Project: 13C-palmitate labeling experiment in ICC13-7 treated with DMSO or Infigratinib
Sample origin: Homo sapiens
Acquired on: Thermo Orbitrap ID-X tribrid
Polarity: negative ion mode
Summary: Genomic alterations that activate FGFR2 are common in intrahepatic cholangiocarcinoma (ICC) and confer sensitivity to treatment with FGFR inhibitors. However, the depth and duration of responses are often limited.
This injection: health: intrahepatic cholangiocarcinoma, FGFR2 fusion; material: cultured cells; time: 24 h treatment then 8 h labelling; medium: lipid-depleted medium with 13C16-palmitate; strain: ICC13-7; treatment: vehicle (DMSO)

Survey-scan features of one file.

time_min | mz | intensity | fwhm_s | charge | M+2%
15.64 | 133.014 | 1.0e5 | 8 | - | -
15.67 | 94.981 | 1.6e6 | 8 | - | -
15.67 | 140.012 | 7.6e5 | 13 | - | -
15.67 | 90.971 | 1.4e5 | 11 | - | -
15.67 | 104.004 | 1.3e5 | 13 | - | -
15.67 | 88.988 | 1.1e5 | 8 | - | -
15.68 | 118.942 | 1.1e5 | 11 | - | -
15.68 | 133.014 | 1.1e5 | 5 | - | -
15.72 | 94.981 | 1.5e6 | 11 | - | -
15.72 | 76.970 | 7.3e5 | 11 | - | -
15.72 | 104.004 | 1.1e5 | 5 | - | -
15.73 | 118.942 | 1.7e5 | 16 | - | -
15.76 | 140.012 | 9.0e5 | 8 | 1 | -
15.76 | 78.959 | 5.7e5 | 11 | - | -
15.76 | 100.986 | 2.3e5 | 10 | - | -
15.76 | 133.014 | 1.5e5 | 8 | - | -
15.76 | 116.929 | 1.2e5 | 13 | - | -
15.77 | 140.012 | 5.7e5 | 8 | 1 | -
15.77 | 175.043 | 4.2e5 | 11 | - | -
15.77 | 112.052 | 1.1e5 | 11 | - | -
15.81 | 133.014 | 1.3e5 | 4 | - | -
15.82 | 140.012 | 5.7e5 | 13 | - | -
15.82 | 133.015 | 1.0e5 | 7 | - | -
15.85 | 140.012 | 9.8e5 | 8 | - | -
15.85 | 76.970 | 7.3e5 | 20 | - | -
15.85 | 78.959 | 6.0e5 | 11 | - | -
15.85 | 96.970 | 3.6e5 | 28 | - | -
15.85 | 88.988 | 2.9e5 | 14 | 1 | -
15.85 | 100.986 | 2.5e5 | 4 | - | -
15.86 | 133.014 | 1.5e5 | 5 | - | -
15.90 | 89.024 | 1.8e5 | 17 | 1 | -
15.90 | 116.929 | 1.3e5 | 5 | - | -
15.91 | 100.986 | 2.6e5 | 8 | - | -
15.94 | 94.981 | 1.7e6 | 10 | - | -
15.94 | 78.959 | 5.7e5 | 17 | - | -
15.96 | 173.009 | 4.2e5 | 7 | - | -
15.96 | 100.986 | 2.2e5 | 8 | - | -
15.96 | 104.004 | 1.2e5 | 13 | - | -
15.98 | 189.040 | 1.2e5 | 9 | 1 | -
15.99 | 140.012 | 1.4e6 | 7 | 1 | 1
